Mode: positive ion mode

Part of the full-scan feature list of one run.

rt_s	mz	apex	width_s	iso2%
5	112.955	8.8e0	5	-
7	145.934	2.6e1	5	-
9	159.974	1.1e1	7	-
9	182.964	1.0e1	3	-
9	106.992	1.0e1	5	-
9	115.971	9.1e0	3	-
9	111.030	8.8e0	4	-
10	158.010	2.4e1	3	-
13	118.949	1.4e1	2	-
13	143.964	2.3e1	11	-
13	158.005	2.1e1	3	-
15	102.019	9.1e0	6	-
15	163.950	8.1e0	9	-
16	139.030	9.1e0	6	-
17	159.969	9.1e0	6	-
18	114.973	1.6e1	3	-
18	135.948	1.2e1	10	-
19	112.961	1.2e1	4	-
19	195.921	9.1e0	4	-
20	135.952	1.5e1	18	-
22	118.949	1.2e1	11	-
22	114.971	1.2e1	4	-
23	186.962	2.5e1	10	-
24	128.956	3.5e1	7	-
24	135.949	1.3e1	4	-
25	258.896	1.0e1	5	-
28	143.965	2.4e1	16	-
29	182.969	1.2e1	4	-
30	135.947	1.3e1	6	-
30	139.970	1.3e1	6	-
30	112.969	1.3e1	5	-
31	112.959	1.2e1	3	-
32	117.939	2.6e1	18	-
34	159.969	1.2e1	3	-
34	258.890	1.2e1	6	-
34	114.977	9.1e0	5	-
34	130.009	1.1e1	8	-
35	128.952	3.3e1	9	-
36	128.955	4.3e1	10	-
36	142.968	9.1e0	3	-
36	186.963	3.0e1	10	-
38	158.009	1.5e1	7	-
38	112.958	1.0e1	4	-
38	117.936	2.0e1	6	-
39	135.948	1.2e1	2	-
40	118.945	1.2e1	5	-
40	117.940	1.9e1	4	-
41	146.171	4.6e1	4	-
42	102.025	1.0e1	4	-
42	412.924	5.2e1	4	-
42	100.027	4.6e1	4	-
42	613.882	3.9e1	3	-
42	555.865	3.7e1	3	-
42	557.859	3.3e1	3	-
42	156.018	2.0e1	3	-
42	203.979	1.6e1	4	-
42	569.853	1.2e1	2	-
43	496.917	4.5e1	4	-
43	611.895	3.8e1	3	-
43	610.896	3.6e1	3	-
43	105.004	3.1e1	4	-
43	123.044	3.0e1	5	-
43	110.268	2.1e1	3	-
43	227.995	1.7e1	4	-
43	316.961	8.4e0	3	-
43	525.906	5.3e1	3	-
43	256.945	3.3e1	3	-
43	133.003	2.8e1	3	-
43	152.044	2.5e1	4	-
43	454.915	1.5e1	3	-
44	296.948	4.8e1	4	-
44	128.949	1.0e1	3	-
44	115.994	2.6e1	4	-
46	1452.354	4.9e1	3	-
46	1268.445	4.9e1	2	-
46	428.828	4.3e1	4	-
46	494.814	3.6e1	3	-
47	530.765	5.1e1	2	-
47	680.711	4.8e1	3	-
47	866.605	4.6e1	2	-
47	1024.544	4.1e1	2	-
47	830.650	4.0e1	3	-
47	1065.524	3.6e1	2	-
47	1241.429	3.4e1	2	-
47	1109.490	4.4e1	3	-
47	1370.372	4.3e1	2	-
47	989.542	4.2e1	2	-
47	863.609	3.9e1	3	-
47	1442.346	3.9e1	4	-
47	782.638	3.9e1	3	-
47	1072.519	3.8e1	3	-
48	1356.379	5.1e1	2	-
48	1538.285	4.2e1	3	-
48	720.626	4.0e1	3	-
48	1157.461	4.0e1	2	-
48	1243.435	3.9e1	3	-
48	1492.308	3.5e1	2	-
49	196.880	4.5e1	2	-
51	131.057	4.3e1	3	-
51	285.020	2.0e1	3	-
